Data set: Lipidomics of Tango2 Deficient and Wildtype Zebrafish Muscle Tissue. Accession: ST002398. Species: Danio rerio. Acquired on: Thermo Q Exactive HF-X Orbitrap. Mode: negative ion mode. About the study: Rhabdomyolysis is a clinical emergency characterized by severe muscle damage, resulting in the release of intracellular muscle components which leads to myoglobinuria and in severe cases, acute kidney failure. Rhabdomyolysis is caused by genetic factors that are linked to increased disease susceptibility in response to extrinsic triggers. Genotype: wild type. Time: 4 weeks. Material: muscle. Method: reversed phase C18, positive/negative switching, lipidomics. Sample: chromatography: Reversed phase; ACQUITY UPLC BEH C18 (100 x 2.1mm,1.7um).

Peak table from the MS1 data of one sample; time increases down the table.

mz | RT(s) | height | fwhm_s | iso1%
309.1745 | 738 | 4.0e5 | 11 | -
853.6552 | 739 | 2.9e6 | 8 | -
832.6137 | 739 | 1.9e6 | 17 | -
620.6006 | 739 | 1.6e6 | 8 | -
773.7411 | 739 | 1.4e6 | 13 | 79
903.7210 | 739 | 1.3e6 | 13 | 49
916.7139 | 739 | 1.1e6 | 10 | 79
390.3750 | 739 | 1.0e6 | 6 | -
507.5158 | 739 | 8.7e5 | 18 | 43
843.6989 | 739 | 8.2e5 | 8 | -
924.6723 | 739 | 7.3e5 | 14 | -
733.7100 | 739 | 7.0e5 | 9 | -
820.5171 | 739 | 5.0e5 | 24 | -
743.5454 | 739 | 4.5e5 | 18 | -
788.6188 | 740 | 4.4e6 | 8 | 51
814.6360 | 740 | 3.4e6 | 13 | 53
765.6279 | 740 | 3.0e6 | 6 | 53
836.6665 | 740 | 3.0e6 | 5 | -
862.5859 | 740 | 1.2e6 | 13 | -
471.0251 | 740 | 5.0e5 | 24 | -
676.5908 | 741 | 4.2e6 | 6 | 45
988.7045 | 741 | 3.8e6 | 6 | 70
1337.8704 | 741 | 3.5e6 | 6 | 87
630.5855 | 741 | 3.4e6 | 6 | 41
990.7162 | 741 | 3.0e6 | 8 | 56
1016.7361 | 741 | 1.8e6 | 5 | 71
791.7515 | 741 | 1.3e6 | 10 | 53
701.6111 | 741 | 1.2e6 | 14 | -
928.6890 | 741 | 1.1e6 | 6 | -
850.7003 | 741 | 7.9e5 | 6 | -
740.6443 | 741 | 5.7e5 | 8 | -
727.6235 | 741 | 4.9e5 | 6 | -
815.5672 | 741 | 4.9e5 | 20 | -
283.2646 | 741 | 4.6e5 | 14 | -
907.6859 | 743 | 4.7e6 | 8 | 49
710.6328 | 743 | 4.5e6 | 6 | 57
694.6379 | 743 | 3.6e6 | 10 | 58
804.5788 | 743 | 2.8e6 | 82 | 55
1004.7278 | 743 | 2.7e6 | 6 | 50
893.6096 | 743 | 1.7e6 | 13 | 56
658.6149 | 743 | 1.5e6 | 14 | 59
866.6693 | 743 | 1.4e6 | 19 | -
730.6173 | 743 | 1.4e6 | 11 | -
930.6996 | 743 | 9.7e5 | 5 | 58
994.7010 | 743 | 9.3e5 | 5 | -
897.6042 | 743 | 8.0e5 | 12 | -
1317.8823 | 743 | 7.7e5 | 6 | 81
1673.3731 | 743 | 7.1e5 | 11 | -
424.3806 | 743 | 5.4e5 | 6 | -
806.4997 | 743 | 4.8e5 | 23 | -
716.5283 | 743 | 4.4e5 | 11 | -
637.5915 | 744 | 5.3e6 | 9 | -
877.7061 | 744 | 3.8e6 | 11 | 54
817.6847 | 744 | 3.4e6 | 6 | 46
640.5904 | 744 | 2.3e6 | 6 | 40
926.6923 | 744 | 2.1e6 | 9 | -
857.6382 | 744 | 1.9e6 | 6 | -
594.5848 | 744 | 1.5e6 | 6 | -
854.6324 | 744 | 1.2e6 | 6 | -
591.5853 | 744 | 9.6e5 | 8 | -
861.6592 | 744 | 7.9e5 | 9 | -
690.6433 | 744 | 7.5e5 | 10 | -
906.1898 | 744 | 4.7e5 | 19 | -
1672.3667 | 744 | 4.1e5 | 8 | -
431.0124 | 744 | 4.1e5 | 16 | -
902.6677 | 745 | 4.1e6 | 8 | 60
650.6116 | 745 | 2.4e6 | 6 | 42
868.6911 | 745 | 1.9e6 | 10 | -
822.6873 | 745 | 1.9e6 | 13 | 73
1159.8232 | 745 | 1.7e6 | 12 | 81
674.5883 | 745 | 1.1e6 | 6 | -
1213.7686 | 745 | 7.4e5 | 39 | -
660.5962 | 745 | 7.3e5 | 5 | -
696.6160 | 745 | 7.0e5 | 5 | -
952.7036 | 745 | 6.1e5 | 19 | -
794.6108 | 745 | 5.4e5 | 13 | -
824.6211 | 746 | 5.5e6 | 8 | 63
714.6273 | 746 | 5.0e6 | 8 | 39
684.6168 | 746 | 4.1e6 | 6 | 48
859.6724 | 746 | 4.1e6 | 5 | -
731.6186 | 746 | 2.5e6 | 13 | 57
787.7561 | 746 | 2.3e6 | 6 | 45
820.6454 | 746 | 1.6e6 | 8 | -
789.7718 | 746 | 1.4e6 | 9 | 46
819.7846 | 746 | 8.2e5 | 8 | -
760.6253 | 746 | 8.2e5 | 5 | -
991.9051 | 746 | 7.5e5 | 5 | -
831.7847 | 746 | 6.7e5 | 15 | -
805.7678 | 746 | 5.5e5 | 31 | -
625.5993 | 746 | 3.9e5 | 9 | -
1029.8765 | 746 | 3.4e5 | 6 | -
884.5400 | 746 | 3.4e5 | 10 | -
835.6495 | 748 | 4.2e6 | 8 | -
1646.3595 | 748 | 3.5e6 | 5 | 96
974.7015 | 748 | 3.3e6 | 6 | 74
662.6112 | 748 | 2.9e6 | 6 | 52
831.6233 | 748 | 2.7e6 | 6 | -
1011.8759 | 748 | 2.6e6 | 8 | 83
837.6472 | 748 | 2.2e6 | 9 | 46
1291.8662 | 748 | 1.8e6 | 6 | 80
897.6894 | 748 | 1.6e6 | 5 | -
1659.3524 | 748 | 1.5e6 | 8 | 77
1691.3791 | 748 | 1.5e6 | 13 | 117
810.6870 | 748 | 1.2e6 | 5 | -
729.6188 | 748 | 9.7e5 | 8 | -
1032.6136 | 748 | 9.1e5 | 5 | -
861.5828 | 748 | 6.1e5 | 6 | -
628.0436 | 748 | 5.7e5 | 45 | -
854.7142 | 749 | 7.9e5 | 9 | -
690.6876 | 749 | 6.7e5 | 8 | -
642.5614 | 750 | 1.6e6 | 8 | 50
784.6689 | 750 | 1.4e6 | 6 | -
1026.7578 | 750 | 1.3e6 | 9 | 72
218.8591 | 750 | 1.1e6 | 15 | -
1131.7688 | 750 | 9.9e5 | 5 | -
1004.7666 | 750 | 6.8e5 | 5 | -
1002.7538 | 750 | 6.5e5 | 5 | -
560.0424 | 750 | 4.8e5 | 27 | -
216.9831 | 750 | 4.1e5 | 17 | -
353.2009 | 750 | 3.1e5 | 13 | -
680.6219 | 752 | 5.0e6 | 6 | 48
958.7054 | 752 | 4.4e6 | 6 | 61
786.6054 | 752 | 3.6e6 | 8 | 56
1066.7529 | 752 | 1.7e6 | 8 | 65
1189.7693 | 752 | 1.2e6 | 23 | 69
937.6897 | 752 | 9.7e5 | 5 | -
1716.3673 | 752 | 7.3e5 | 13 | -
760.5887 | 752 | 5.2e5 | 13 | -
1052.7706 | 752 | 5.1e5 | 10 | -
495.4798 | 752 | 4.0e5 | 5 | -
858.5313 | 752 | 3.9e5 | 10 | -
367.0182 | 752 | 3.8e5 | 13 | -
678.6427 | 753 | 5.4e6 | 9 | 51
904.6587 | 753 | 3.9e6 | 6 | 76
724.6492 | 753 | 2.7e6 | 8 | 62
874.7014 | 753 | 1.9e6 | 9 | 48
672.5726 | 753 | 9.3e5 | 5 | -
744.5214 | 753 | 3.8e5 | 9 | -
832.5153 | 753 | 3.8e5 | 8 | -
747.7265 | 754 | 5.2e6 | 6 | 61
730.5784 | 754 | 5.2e6 | 6 | 47
931.6799 | 754 | 3.1e6 | 6 | -
874.6338 | 754 | 2.6e6 | 6 | -
831.7030 | 754 | 2.1e6 | 5 | -
982.6753 | 754 | 2.1e6 | 6 | 55
884.7259 | 754 | 1.6e6 | 6 | -
892.7265 | 754 | 1.6e6 | 5 | -
816.5794 | 754 | 1.6e6 | 74 | 44
1784.3748 | 754 | 1.2e6 | 6 | 124
1758.3616 | 754 | 1.1e6 | 9 | 88
1626.2818 | 754 | 9.2e5 | 6 | -
1215.7863 | 754 | 5.2e5 | 26 | -
808.5146 | 754 | 5.0e5 | 24 | -
782.3923 | 754 | 4.6e5 | 5 | -
281.2490 | 754 | 4.5e5 | 14 | -
735.5848 | 754 | 4.5e5 | 27 | -
856.5717 | 754 | 4.2e5 | 14 | -
1092.7670 | 755 | 4.3e6 | 6 | 83
832.6492 | 755 | 3.1e6 | 5 | 78
939.6935 | 755 | 1.5e6 | 6 | -
998.7552 | 755 | 1.3e6 | 9 | 84
1032.7422 | 755 | 1.2e6 | 5 | 71
634.6177 | 755 | 9.6e5 | 9 | -
801.7722 | 755 | 5.2e5 | 15 | -
1600.2667 | 755 | 5.0e5 | 9 | -
740.5241 | 755 | 4.2e5 | 9 | -
699.5004 | 755 | 3.6e5 | 9 | -
767.5443 | 755 | 3.5e5 | 13 | -
698.6322 | 757 | 5.9e6 | 6 | 38
758.6066 | 757 | 3.8e6 | 10 | 45
688.6045 | 757 | 1.4e6 | 8 | 54
1732.3504 | 757 | 9.7e5 | 6 | 110
845.7991 | 757 | 8.2e5 | 15 | 44
921.1720 | 757 | 4.6e5 | 27 | -
856.5167 | 757 | 4.4e5 | 8 | -
501.0165 | 757 | 3.4e5 | 8 | -
921.7022 | 758 | 3.2e6 | 8 | 52
878.6429 | 758 | 2.1e6 | 8 | 89
956.6611 | 758 | 1.4e6 | 6 | 31
784.6213 | 758 | 1.3e6 | 10 | -
883.6943 | 758 | 1.2e6 | 8 | -
732.5905 | 758 | 1.0e6 | 9 | -
823.6745 | 758 | 9.4e5 | 5 | -
1703.3732 | 758 | 9.3e5 | 8 | 99
676.6273 | 758 | 7.6e5 | 12 | -
808.6277 | 758 | 6.4e5 | 11 | -
794.0738 | 758 | 6.4e5 | 33 | -
1465.9737 | 758 | 5.6e5 | 24 | -
203.0326 | 758 | 5.5e5 | 29 | -
481.0104 | 758 | 3.9e5 | 6 | -
880.6830 | 759 | 4.2e6 | 9 | 64
898.7017 | 759 | 4.1e6 | 6 | 61
1018.7445 | 759 | 3.2e6 | 5 | 55
690.6064 | 759 | 3.0e6 | 9 | 51
644.6011 | 759 | 2.2e6 | 9 | 63
907.6242 | 759 | 1.2e6 | 9 | -
868.6486 | 759 | 8.1e5 | 5 | -
911.6181 | 759 | 7.0e5 | 5 | -
798.6555 | 759 | 7.0e5 | 15 | -
1774.3844 | 759 | 4.1e5 | 8 | -
793.0670 | 759 | 3.5e5 | 8 | -
966.7201 | 760 | 6.1e6 | 12 | 61
878.7163 | 760 | 3.1e6 | 6 | 53
708.6528 | 760 | 2.2e6 | 12 | 61
788.6758 | 760 | 2.0e6 | 6 | -
875.6804 | 760 | 1.9e6 | 5 | -
851.7050 | 760 | 1.9e6 | 5 | -
934.6987 | 760 | 1.6e6 | 10 | -
953.6977 | 760 | 1.2e6 | 5 | -
907.7030 | 760 | 1.2e6 | 5 | -
779.5657 | 760 | 5.6e5 | 10 | -
1755.3965 | 760 | 5.4e5 | 9 | -
325.1847 | 760 | 5.2e5 | 58 | -
820.5170 | 760 | 5.0e5 | 54 | -
888.0669 | 760 | 4.8e5 | 14 | -
709.6136 | 762 | 3.1e6 | 8 | 36
731.7300 | 762 | 2.7e6 | 6 | 42
761.7411 | 762 | 2.6e6 | 6 | 57
976.7040 | 762 | 2.4e6 | 6 | 56
771.4843 | 762 | 1.2e6 | 6 | -
1719.4046 | 762 | 9.7e5 | 8 | 84
674.6130 | 762 | 8.9e5 | 5 | -
777.5621 | 762 | 7.3e5 | 8 | -
773.4799 | 762 | 6.8e5 | 6 | -
521.5312 | 762 | 6.8e5 | 15 | -
655.6099 | 762 | 5.9e5 | 10 | -
728.6432 | 763 | 5.3e6 | 6 | 44
650.6113 | 763 | 4.7e6 | 13 | 51
664.6270 | 763 | 3.7e6 | 8 | 43
390.3753 | 763 | 3.1e6 | 6 | -
720.6127 | 763 | 1.9e6 | 14 | 42
218.8517 | 763 | 1.9e6 | 14 | -
843.7159 | 763 | 1.5e6 | 6 | -
391.3783 | 763 | 1.4e6 | 5 | -
616.6061 | 763 | 1.4e6 | 5 | -
1729.3859 | 763 | 1.3e6 | 8 | 139
598.5957 | 763 | 1.2e6 | 5 | -
991.7250 | 763 | 1.0e6 | 6 | -
1701.4091 | 763 | 9.7e5 | 5 | -
760.6179 | 763 | 7.9e5 | 10 | -
863.6119 | 763 | 7.8e5 | 27 | -
721.4830 | 763 | 5.4e5 | 53 | -
1674.3894 | 764 | 6.1e6 | 5 | 91
849.6650 | 764 | 6.0e6 | 12 | 53
864.6594 | 764 | 5.7e6 | 14 | 39
1687.3812 | 764 | 5.3e6 | 5 | 99
927.6820 | 764 | 4.4e6 | 8 | 58
672.6317 | 764 | 3.2e6 | 6 | 43
875.5973 | 764 | 2.1e6 | 6 | 58
719.6465 | 764 | 1.6e6 | 5 | -
912.7142 | 764 | 1.6e6 | 8 | -
1677.3772 | 764 | 1.5e6 | 5 | -
745.6355 | 764 | 1.2e6 | 12 | -
973.6720 | 764 | 1.2e6 | 6 | -
1743.3830 | 764 | 1.2e6 | 5 | 88
744.5936 | 764 | 1.2e6 | 6 | -
1046.6307 | 764 | 1.1e6 | 5 | 63
832.6930 | 764 | 1.1e6 | 8 | -
614.5911 | 764 | 1.1e6 | 6 | -
879.5957 | 764 | 9.9e5 | 9 | 82
796.6294 | 764 | 8.9e5 | 12 | -
1691.3775 | 764 | 7.6e5 | 9 | -
806.5957 | 764 | 7.6e5 | 8 | -
431.0123 | 764 | 5.3e5 | 9 | -
367.0187 | 764 | 4.8e5 | 21 | -
792.4750 | 764 | 4.1e5 | 14 | -
207.1391 | 764 | 4.0e5 | 40 | -
1727.4102 | 764 | 3.9e5 | 8 | -
1439.9066 | 766 | 2.2e6 | 17 | 81
817.8035 | 766 | 1.9e6 | 6 | -
1173.8412 | 766 | 1.7e6 | 7 | 77
535.5473 | 766 | 1.5e6 | 18 | -
549.5631 | 766 | 1.3e6 | 7 | -
992.7342 | 766 | 1.2e6 | 9 | 74
815.7903 | 766 | 9.2e5 | 19 | 66
743.5455 | 766 | 5.5e5 | 19 | -
392.3909 | 766 | 3.4e5 | 17 | -
364.3596 | 767 | 2.1e6 | 8 | 30
1489.9214 | 767 | 1.8e6 | 14 | 68
852.6558 | 767 | 1.4e6 | 10 | 41
774.6050 | 767 | 1.1e6 | 9 | -
984.7489 | 767 | 1.0e6 | 8 | 99
716.5290 | 767 | 6.4e5 | 5 | -
765.5275 | 767 | 6.4e5 | 27 | -
638.6114 | 768 | 2.2e6 | 13 | 46
988.7158 | 768 | 1.7e6 | 5 | 79
1010.7658 | 768 | 8.3e5 | 9 | 81
1539.9400 | 768 | 6.4e5 | 14 | 95
743.4693 | 768 | 3.7e5 | 17 | -
718.6131 | 770 | 4.5e6 | 13 | 54
839.7042 | 770 | 3.4e6 | 10 | -
692.6587 | 770 | 3.1e6 | 5 | 45
899.7278 | 770 | 3.1e6 | 12 | 66
868.6813 | 770 | 3.0e6 | 6 | 43
866.7133 | 770 | 2.1e6 | 12 | 75
738.6640 | 770 | 1.7e6 | 7 | 38
863.7213 | 770 | 1.2e6 | 4 | -
770.6102 | 770 | 1.1e6 | 17 | -
744.6531 | 770 | 8.5e5 | 5 | -
1002.7573 | 770 | 8.2e5 | 13 | -
536.5509 | 770 | 5.9e5 | 14 | -
1191.7861 | 770 | 5.5e5 | 20 | -
945.6971 | 770 | 5.4e5 | 9 | -
808.5140 | 770 | 5.0e5 | 36 | -
609.5584 | 770 | 3.0e5 | 16 | -
940.7038 | 771 | 6.3e6 | 6 | 56
972.7208 | 771 | 2.2e6 | 6 | 56
778.5634 | 771 | 1.0e6 | 25 | -
951.6127 | 771 | 9.3e5 | 6 | -
818.5903 | 771 | 5.0e5 | 26 | -
775.7579 | 771 | 4.5e5 | 8 | -
793.6592 | 772 | 5.1e6 | 6 | 58
1016.7369 | 772 | 8.7e5 | 5 | -
893.6656 | 772 | 6.6e5 | 8 | -
706.6377 | 773 | 5.8e6 | 13 | -
842.6675 | 773 | 4.9e6 | 9 | 62
660.6322 | 773 | 4.8e6 | 13 | 47
886.7052 | 773 | 4.6e6 | 12 | -
816.6508 | 773 | 3.5e6 | 6 | 52
863.5568 | 773 | 1.0e6 | 6 | -
919.6779 | 773 | 1.0e6 | 10 | 45
696.6138 | 773 | 9.1e5 | 15 | -
865.5810 | 773 | 5.1e5 | 29 | -
1032.7627 | 773 | 5.0e5 | 9 | -
729.4895 | 773 | 3.4e5 | 17 | -
694.6375 | 775 | 4.8e6 | 8 | 46
908.6987 | 775 | 2.8e6 | 11 | 47
918.7271 | 775 | 2.1e6 | 11 | 59
649.6349 | 775 | 1.7e6 | 8 | -
987.7594 | 775 | 1.0e6 | 6 | -
833.8004 | 775 | 8.6e5 | 17 | -
954.7211 | 775 | 8.1e5 | 21 | -
913.7179 | 775 | 7.6e5 | 14 | -
1187.8576 | 775 | 6.6e5 | 6 | -
998.7625 | 775 | 5.2e5 | 13 | -
858.5306 | 775 | 5.1e5 | 14 | -
684.6099 | 775 | 4.5e5 | 6 | -
746.5180 | 775 | 4.5e5 | 12 | -
794.5534 | 775 | 4.4e5 | 16 | -
935.7205 | 775 | 4.1e5 | 10 | -
813.0729 | 775 | 3.8e5 | 6 | -
744.5214 | 775 | 3.5e5 | 16 | -
680.0283 | 775 | 3.1e5 | 9 | -
801.6885 | 776 | 5.0e6 | 7 | 47
704.6216 | 776 | 3.5e6 | 7 | 51
658.6168 | 776 | 2.8e6 | 5 | 46
990.7204 | 776 | 2.5e6 | 7 | 55
885.6699 | 776 | 2.0e6 | 7 | -
829.8045 | 776 | 1.2e6 | 12 | 77
831.5983 | 776 | 4.3e5 | 26 | -
829.7002 | 777 | 6.5e6 | 7 | 33
652.6272 | 777 | 4.2e6 | 12 | 42
865.6778 | 777 | 2.0e6 | 8 | 72
930.7088 | 777 | 1.4e6 | 17 | 37
898.7411 | 777 | 1.2e6 | 7 | -
831.8190 | 777 | 8.6e5 | 9 | 50
688.6039 | 777 | 6.0e5 | 8 | -
856.5159 | 777 | 4.4e5 | 9 | -
767.5460 | 777 | 3.9e5 | 12 | -
732.6297 | 779 | 6.4e6 | 7 | 41
622.6163 | 779 | 5.2e6 | 5 | 43
976.7163 | 779 | 3.7e6 | 7 | 67
742.6598 | 779 | 3.5e6 | 7 | 50
875.7134 | 779 | 3.5e6 | 12 | 16
707.6408 | 779 | 3.2e6 | 13 | -
702.6192 | 779 | 1.5e6 | 7 | 48
759.6480 | 779 | 1.4e6 | 7 | -
1415.9059 | 779 | 1.0e6 | 18 | 78
1009.7513 | 779 | 8.7e5 | 7 | -
745.6115 | 779 | 8.6e5 | 53 | -
722.6693 | 779 | 8.2e5 | 12 | -
840.6527 | 779 | 7.5e5 | 8 | -
699.5000 | 779 | 3.9e5 | 21 | -
712.6485 | 780 | 4.8e6 | 12 | 49
1028.7727 | 780 | 2.6e6 | 7 | 66
859.6533 | 780 | 2.2e6 | 7 | -
863.6796 | 780 | 1.4e6 | 8 | -
1054.7879 | 780 | 9.0e5 | 7 | 71
811.5337 | 780 | 4.9e5 | 21 | -
662.6432 | 780 | 4.8e5 | 18 | -
821.5203 | 780 | 4.6e5 | 8 | -
847.8143 | 780 | 4.6e5 | 8 | -
822.5311 | 780 | 4.3e5 | 45 | -
909.5519 | 780 | 3.6e5 | 24 | -
850.7174 | 781 | 9.7e5 | 11 | 71
818.6563 | 781 | 9.0e5 | 8 | -
896.7226 | 781 | 8.8e5 | 9 | -
1463.9037 | 781 | 8.3e5 | 13 | 107
1513.9167 | 781 | 7.8e5 | 9 | 86
690.6433 | 781 | 5.3e5 | 7 | -
1035.7676 | 781 | 5.1e5 | 7 | -
1448.9347 | 781 | 5.1e5 | 8 | -
550.5663 | 781 | 3.7e5 | 18 | -
784.6251 | 783 | 4.5e6 | 7 | 45
670.5931 | 783 | 3.7e6 | 7 | 47
812.7018 | 783 | 1.9e6 | 7 | -
814.6387 | 783 | 1.5e6 | 11 | 45
759.4816 | 783 | 1.2e6 | 7 | -
378.3750 | 783 | 9.3e5 | 7 | -
761.4805 | 783 | 7.1e5 | 5 | -
